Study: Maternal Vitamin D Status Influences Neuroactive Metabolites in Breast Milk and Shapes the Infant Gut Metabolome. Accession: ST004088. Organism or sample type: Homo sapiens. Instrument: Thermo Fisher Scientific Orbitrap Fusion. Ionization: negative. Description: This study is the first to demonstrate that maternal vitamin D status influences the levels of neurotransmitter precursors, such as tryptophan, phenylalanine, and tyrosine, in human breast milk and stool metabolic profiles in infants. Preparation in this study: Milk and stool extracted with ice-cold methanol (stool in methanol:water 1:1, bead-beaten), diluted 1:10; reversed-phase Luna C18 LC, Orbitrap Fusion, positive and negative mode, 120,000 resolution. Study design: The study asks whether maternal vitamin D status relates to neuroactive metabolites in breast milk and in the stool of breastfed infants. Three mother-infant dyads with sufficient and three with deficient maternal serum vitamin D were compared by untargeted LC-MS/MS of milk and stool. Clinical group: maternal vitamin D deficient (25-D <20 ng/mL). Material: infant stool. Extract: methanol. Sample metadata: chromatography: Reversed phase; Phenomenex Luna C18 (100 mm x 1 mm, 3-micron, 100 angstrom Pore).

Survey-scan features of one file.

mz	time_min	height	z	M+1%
207.9311	11.51	9.6e4	-	-
227.0674	11.52	4.1e4	-	-
519.2672	11.53	1.2e5	-	-
495.1814	11.53	5.9e4	-	-
145.0506	11.53	4.2e4	-	-
210.1248	11.55	7.4e4	1	10
520.2706	11.56	2.7e4	1	19
113.0243	11.56	2.6e4	-	-
121.0294	11.57	3.6e4	-	-
299.1359	11.58	1.3e5	1	16
207.9311	11.58	9.6e4	-	-
121.0294	11.62	3.8e4	-	-
113.0243	11.62	3.2e4	-	-
450.2091	11.62	2.5e4	-	-
145.0506	11.64	4.2e4	-	-
117.9286	11.65	3.7e4	1	10
113.0243	11.65	2.9e4	-	-
302.1356	11.65	2.0e4	-	-
227.1402	11.66	9.7e4	-	-
121.0294	11.66	3.6e4	-	-
326.1355	11.66	2.6e4	1	19
112.9855	11.68	4.1e4	-	-
117.0193	11.68	7.0e4	-	-
207.9312	11.70	9.4e4	1	4
194.0684	11.73	1.1e5	-	-
131.0713	11.73	6.3e4	-	-
269.1144	11.73	2.2e4	1	23
117.0556	11.74	4.2e4	-	-
490.1256	11.76	3.3e4	-	-
332.1614	11.77	4.5e4	-	-
491.1337	11.77	2.1e4	1	25
129.0557	11.78	1.1e5	-	-
226.0915	11.80	8.8e4	-	-
131.0714	11.80	5.8e4	-	-
370.0102	11.82	2.5e4	-	-
407.1669	11.82	5.8e4	-	-
334.1042	11.84	4.1e4	-	-
317.0201	11.84	3.1e4	-	-
616.2765	11.85	4.3e4	-	-
250.1296	11.85	2.9e4	-	-
271.0150	11.85	2.7e4	-	-
444.1987	11.85	2.1e4	1	23
204.1239	11.85	1.4e5	1	10
437.2138	11.85	4.2e4	1	23
318.0282	11.85	3.7e4	-	-
520.2511	11.87	7.0e4	1	26
131.0712	11.89	5.9e4	-	-
330.1667	11.89	2.5e4	-	-
192.9811	11.90	6.8e4	-	-
145.0506	11.91	4.2e4	-	-
423.1803	11.91	3.0e4	-	-
156.0665	11.91	2.3e4	-	-
116.0504	11.92	4.6e4	-	-
422.1927	11.92	2.8e4	-	-
349.0121	11.94	6.0e4	-	-
271.0699	11.94	4.9e4	-	-
239.0597	11.95	3.3e4	-	-
249.0879	11.97	5.2e4	1	16
348.0043	11.97	1.3e5	1	10
394.0098	11.97	1.2e5	-	-
552.0945	11.97	8.0e4	1	25
225.0402	11.97	5.9e4	-	-
116.0504	11.97	5.7e4	-	-
204.0794	11.97	4.9e4	1	13
205.0888	11.97	4.0e4	1	11
429.1537	11.97	3.1e4	1	27
611.2612	11.97	2.9e4	1	40
351.0125	11.97	2.8e4	-	-
142.0660	11.97	2.7e4	-	-
507.0965	11.97	2.7e4	-	-
203.0764	11.98	4.6e4	-	-
117.0191	11.99	5.6e4	-	-
374.1562	11.99	2.4e4	-	-
145.0504	12.00	4.1e4	-	-
145.0505	12.04	4.9e4	-	-
112.9854	12.05	3.1e4	-	-
366.1049	12.06	4.0e4	1	15
260.1039	12.06	2.1e4	1	15
352.9868	12.06	2.1e4	-	-
357.0758	12.10	1.3e5	1	14
281.0890	12.10	2.9e4	1	12
252.1355	12.11	2.8e4	1	15
405.2395	12.13	2.7e4	-	-
117.0192	12.14	5.8e4	-	-
458.1356	12.15	4.1e4	-	-
504.1412	12.16	1.2e5	-	-
505.1490	12.16	8.1e4	1	24
145.0506	12.16	6.5e4	-	-
243.1714	12.16	6.4e4	1	12
315.1922	12.16	4.3e4	1	17
473.2116	12.16	3.6e4	-	-
495.2196	12.16	2.9e4	-	-
238.0721	12.16	2.9e4	1	12
441.2007	12.16	2.8e4	-	-
459.1432	12.16	2.5e4	-	-
624.3344	12.16	2.3e4	1	33
343.1982	12.16	2.2e4	-	-
231.1350	12.18	1.1e5	1	12
601.2835	12.19	5.4e4	1	33
160.0265	12.19	2.1e4	-	-
405.2078	12.21	2.5e4	-	-
316.1762	12.22	5.0e4	1	20
202.0715	12.22	2.3e4	-	-
286.1772	12.24	5.1e4	1	14
619.2827	12.24	3.7e4	1	29
562.2725	12.24	3.1e4	1	30
472.1585	12.24	2.9e4	1	24
184.0615	12.27	5.8e4	1	10
322.1405	12.27	3.3e4	1	17
201.0882	12.27	2.3e4	1	20
358.1980	12.27	2.1e4	-	-
145.0506	12.28	1.1e5	-	-
495.7311	12.28	2.0e4	2	43
349.1401	12.29	2.2e4	1	24
117.9286	12.30	3.8e4	-	-
214.0721	12.31	3.1e4	-	-
207.9311	12.32	1.1e5	-	-
342.1666	12.32	3.6e4	-	-
115.0400	12.33	3.7e4	-	-
112.9855	12.33	3.5e4	-	-
243.1350	12.34	4.1e4	1	12
117.9286	12.34	3.8e4	-	-
117.0192	12.35	6.4e4	-	-
415.2196	12.35	2.7e4	-	-
326.0187	12.35	2.5e4	-	-
478.2042	12.36	5.0e4	1	20
325.0261	12.36	3.2e4	-	-
161.0819	12.37	1.2e5	-	-
378.1303	12.37	7.4e4	-	-
429.1989	12.37	5.8e4	1	18
391.1984	12.37	5.5e4	1	24
605.3399	12.37	2.4e4	1	38
117.9286	12.38	4.0e4	-	-
188.0928	12.39	2.4e4	-	-
284.1252	12.40	3.8e4	1	18
476.1198	12.40	2.9e4	1	29
207.9311	12.41	1.1e5	-	-
117.0192	12.41	6.3e4	-	-
474.1729	12.41	6.2e4	1	21
335.0076	12.41	3.1e4	-	-
323.0374	12.46	3.5e4	-	-
187.0612	12.46	2.3e4	-	-
437.2153	12.47	2.9e4	1	29
207.9311	12.48	1.2e5	-	-
161.0819	12.49	1.1e5	-	-
117.0192	12.50	7.0e4	-	-
483.1885	12.50	2.9e4	1	30
328.2239	12.50	2.1e4	-	-
229.0718	12.51	6.4e4	-	-
355.1619	12.51	4.4e4	1	18
131.0713	12.52	6.5e4	-	-
289.9730	12.55	2.2e4	-	-
144.0665	12.56	7.1e4	-	-
261.1245	12.57	9.7e4	1	14
344.1823	12.57	8.2e4	1	19
313.1040	12.57	7.2e4	1	17
221.0680	12.57	4.2e4	-	-
305.9678	12.57	2.3e4	-	-
145.9307	12.58	1.2e5	-	-
375.1406	12.58	5.4e4	1	18
389.1021	12.58	2.8e4	1	19
144.0666	12.61	7.0e4	-	-
112.9855	12.61	3.8e4	-	-
562.2725	12.61	3.6e4	1	25
504.1148	12.61	3.0e4	-	-
504.2927	12.63	4.4e4	1	27
312.0836	12.64	4.2e4	1	16
149.0278	12.64	2.1e4	-	-
470.1892	12.67	3.4e4	-	-
293.1004	12.68	7.0e4	1	15
163.0401	12.70	8.1e4	1	10
135.0451	12.70	7.1e4	1	9
557.2597	12.70	7.0e4	-	-
363.1081	12.70	6.3e4	1	24
280.9755	12.70	3.2e4	-	-
215.1037	12.70	3.0e4	-	-
610.2473	12.70	2.5e4	-	-
416.0198	12.70	2.1e4	-	-
391.1369	12.71	4.9e4	1	18
282.0731	12.71	4.2e4	1	15
249.0381	12.71	2.3e4	-	-
325.9728	12.71	1.3e5	-	-
506.1780	12.71	2.7e4	-	-
345.2027	12.71	2.5e4	1	22
117.0192	12.72	6.3e4	-	-
478.2041	12.72	2.2e4	-	-
293.1143	12.74	5.8e4	1	16
193.0540	12.74	2.5e4	-	-
300.1927	12.75	2.9e4	1	20
208.0615	12.75	2.9e4	-	-
558.2631	12.75	2.4e4	-	-
372.2136	12.76	2.7e4	-	-
145.0506	12.77	8.2e4	-	-
414.2073	12.79	3.7e4	1	16
302.1356	12.79	2.2e4	-	-
215.0826	12.81	8.5e4	-	-
245.1507	12.81	4.3e4	1	20
207.9311	12.82	1.2e5	-	-
399.1518	12.82	8.0e4	-	-
112.9855	12.82	3.8e4	-	-
369.1776	12.84	6.9e4	-	-
304.1223	12.84	2.9e4	-	-
426.1781	12.85	3.5e4	-	-
347.1456	12.85	3.5e4	-	-
358.1252	12.85	2.1e4	1	23
317.1351	12.86	2.9e4	1	16
387.2320	12.86	2.8e4	-	-
288.1275	12.87	2.1e4	-	-
172.0979	12.89	5.3e4	-	-
280.0826	12.89	3.6e4	-	-
404.1753	12.89	3.3e4	1	20
349.0098	12.89	2.1e4	-	-
378.1667	12.89	2.1e4	-	-
116.0716	12.90	4.6e4	-	-
451.1357	12.90	3.6e4	-	-
323.1345	12.90	2.1e4	-	-
227.1037	12.91	2.4e4	-	-
103.0400	12.93	4.0e4	-	-
364.1874	12.93	2.5e4	1	21
235.1187	12.94	3.8e4	1	13
188.0928	12.95	7.8e4	1	9
117.0192	12.95	6.7e4	-	-
194.0492	12.96	8.1e4	1	6
427.2336	12.97	8.6e4	1	25
145.9308	12.98	1.4e5	-	-
289.1405	12.98	2.8e4	-	-
245.1143	12.98	4.2e4	-	-
174.9561	13.01	3.3e4	-	-
248.0599	13.02	3.7e4	1	8
202.0715	13.02	2.4e4	-	-
512.3455	13.04	2.7e4	1	32
485.1877	13.04	2.9e4	-	-
251.0674	13.04	2.9e4	-	-
207.9311	13.07	1.3e5	-	-
138.0560	13.07	8.5e4	1	9
344.2074	13.08	3.5e4	1	20
423.2247	13.08	3.5e4	1	24
333.1647	13.09	3.3e4	-	-
571.2405	13.09	3.2e4	-	-
201.1134	13.09	2.9e4	-	-
232.1190	13.10	6.4e4	1	12
255.0887	13.11	5.7e4	1	14
392.1195	13.12	8.7e4	-	-
121.0294	13.12	3.4e4	-	-
334.1770	13.13	5.1e4	-	-
143.0349	13.13	2.9e4	-	-
207.9311	13.13	1.4e5	-	-
358.1980	13.13	3.9e4	-	-
474.0479	13.13	2.2e4	-	-
403.2083	13.15	4.3e4	1	20
340.0538	13.15	3.0e4	1	14
145.0506	13.16	4.8e4	-	-
201.0770	13.16	2.1e4	-	-
241.1194	13.17	2.4e4	-	-
353.1451	13.18	2.1e4	1	19
371.2184	13.19	2.6e4	-	-
117.9286	13.20	5.1e4	-	-
248.0962	13.21	2.3e4	-	-
233.9308	13.22	5.9e4	-	-
328.1511	13.22	2.6e4	-	-
323.1246	13.22	2.2e4	-	-
145.9307	13.23	1.4e5	-	-
325.0722	13.23	6.1e4	-	-
261.0881	13.23	3.6e4	1	15
222.0772	13.23	2.7e4	-	-
207.9311	13.24	1.4e5	-	-
352.8532	13.25	9.4e4	-	-
137.0244	13.26	8.6e4	1	7
259.1300	13.26	3.1e4	-	-
261.8510	13.26	3.0e4	-	-
117.9286	13.27	4.8e4	-	-
117.0192	13.27	6.6e4	-	-
540.2565	13.27	3.8e4	1	39
145.0506	13.28	4.6e4	-	-
278.1067	13.28	3.7e4	1	20
181.0506	13.29	9.9e4	1	10
174.9561	13.29	4.1e4	-	-
391.2083	13.29	3.5e4	1	19
341.0669	13.30	8.6e4	1	14
131.0713	13.30	6.3e4	-	-
260.1140	13.30	2.1e4	-	-
229.1194	13.31	2.1e4	-	-
289.1405	13.32	4.5e4	1	21
405.1413	13.32	2.4e4	-	-
145.0506	13.32	4.4e4	-	-
287.1249	13.32	4.3e4	-	-
374.1640	13.34	5.4e4	-	-
159.0663	13.35	1.2e5	1	7
236.0928	13.35	1.2e5	-	-
356.1460	13.35	5.5e4	1	13
427.2099	13.35	3.2e4	1	24
207.9311	13.36	1.2e5	1	3
371.1569	13.38	2.8e4	1	20
233.1547	13.39	2.8e4	-	-
476.2613	13.40	3.6e4	1	45
397.1713	13.40	2.4e4	-	-
283.1299	13.40	2.0e4	1	19
393.1413	13.42	3.5e4	1	19
504.1148	13.44	3.6e4	1	28
417.2047	13.44	2.1e4	-	-
499.1642	13.45	2.3e4	1	29
207.9311	13.46	1.2e5	-	-
526.1508	13.46	5.4e4	1	30
254.1035	13.48	5.7e4	-	-
342.1302	13.48	4.4e4	1	20
216.0877	13.48	1.1e5	1	12
179.0350	13.48	3.3e4	-	-
425.2180	13.49	5.2e4	1	25
372.1408	13.50	2.5e4	-	-
447.2347	13.50	2.3e4	-	-
202.0715	13.50	2.2e4	-	-
259.1664	13.51	3.4e4	1	18
145.0506	13.52	4.5e4	-	-
467.2381	13.52	2.4e4	-	-
520.2513	13.53	4.6e4	1	29
501.2640	13.53	3.1e4	-	-
202.0711	13.53	2.4e4	-	-
377.1351	13.54	1.3e5	1	21
131.0713	13.54	8.7e4	1	8
330.1304	13.54	3.2e4	1	17
321.1453	13.54	2.7e4	1	20
614.3542	13.54	2.7e4	-	-
423.2024	13.55	2.6e4	-	-
173.0931	13.55	2.1e4	-	-
466.2347	13.56	8.7e4	-	-
464.2190	13.56	4.7e4	-	-
145.0506	13.56	4.2e4	-	-
209.0455	13.56	2.4e4	-	-
568.3486	13.57	1.1e5	1	33
130.0873	13.57	5.1e4	-	-
117.9286	13.58	4.7e4	-	-
300.1199	13.58	3.2e4	-	-
211.0976	13.58	2.5e4	-	-
145.0506	13.59	4.9e4	-	-
281.1394	13.59	2.2e4	-	-
399.2246	13.60	2.2e4	1	22
315.1197	13.62	1.2e5	1	15
399.1518	13.62	3.8e4	-	-
236.9295	13.62	3.8e4	-	-
114.9340	13.62	2.2e4	-	-
439.1469	13.64	5.2e4	1	22
220.0615	13.65	3.6e4	-	-
165.0193	13.65	3.3e4	-	-
145.0506	13.65	4.4e4	-	-
202.1080	13.66	3.0e4	-	-
129.0557	13.68	1.0e5	-	-
482.2872	13.68	4.1e4	-	-
202.0716	13.68	2.2e4	-	-
204.0301	13.69	3.7e4	-	-
236.0598	13.70	2.4e4	-	-
241.1194	13.70	2.2e4	-	-
568.2806	13.71	2.7e4	1	34
466.2922	13.71	4.1e4	-	-
145.0506	13.72	4.0e4	-	-
281.1236	13.73	3.2e4	-	-
471.2282	13.73	2.7e4	-	-
117.9286	13.74	4.8e4	-	-
342.1302	13.74	3.4e4	1	20
304.9971	13.76	3.5e4	-	-
207.9311	13.77	1.3e5	-	-
532.2778	13.77	9.6e4	-	-
383.2046	13.77	5.3e4	1	19
117.9286	13.77	5.0e4	-	-
423.2247	13.77	3.7e4	1	21
338.1719	13.77	3.0e4	-	-
215.0925	13.77	2.8e4	-	-
359.1245	13.77	2.1e4	-	-
533.2812	13.79	2.7e4	-	-
145.0506	13.81	4.6e4	-	-
411.1519	13.82	1.2e5	1	17
385.2453	13.83	2.8e4	1	24
355.2428	13.84	2.6e4	-	-
411.2386	13.85	2.4e4	-	-
277.1557	13.85	2.2e4	-	-
354.2394	13.87	1.4e5	-	-
204.0699	13.87	5.2e4	-	-
319.1296	13.88	8.3e4	1	20
247.1187	13.88	5.6e4	1	12
422.2659	13.88	3.0e4	1	33
259.1452	13.88	2.5e4	1	24
395.2072	13.88	3.6e4	1	21
283.1299	13.88	3.5e4	1	17
131.0713	13.89	6.3e4	-	-
367.1506	13.89	2.7e4	-	-
207.9311	13.90	1.2e5	1	4
202.0714	13.90	2.1e4	-	-
444.2060	13.91	5.4e4	1	25
344.1459	13.91	2.8e4	-	-
172.0979	13.93	1.4e5	-	-
117.0192	13.93	6.3e4	-	-
221.0455	13.93	4.4e4	1	13
493.1464	13.94	1.1e5	1	27
217.1081	13.94	5.1e4	-	-
175.0976	13.95	1.1e5	1	12
490.2770	13.95	4.7e4	1	29
225.1132	13.95	2.4e4	-	-
425.1677	13.96	6.5e4	-	-
486.2167	13.96	2.4e4	-	-
342.0860	13.98	8.0e4	1	15
503.2797	13.98	4.5e4	1	31
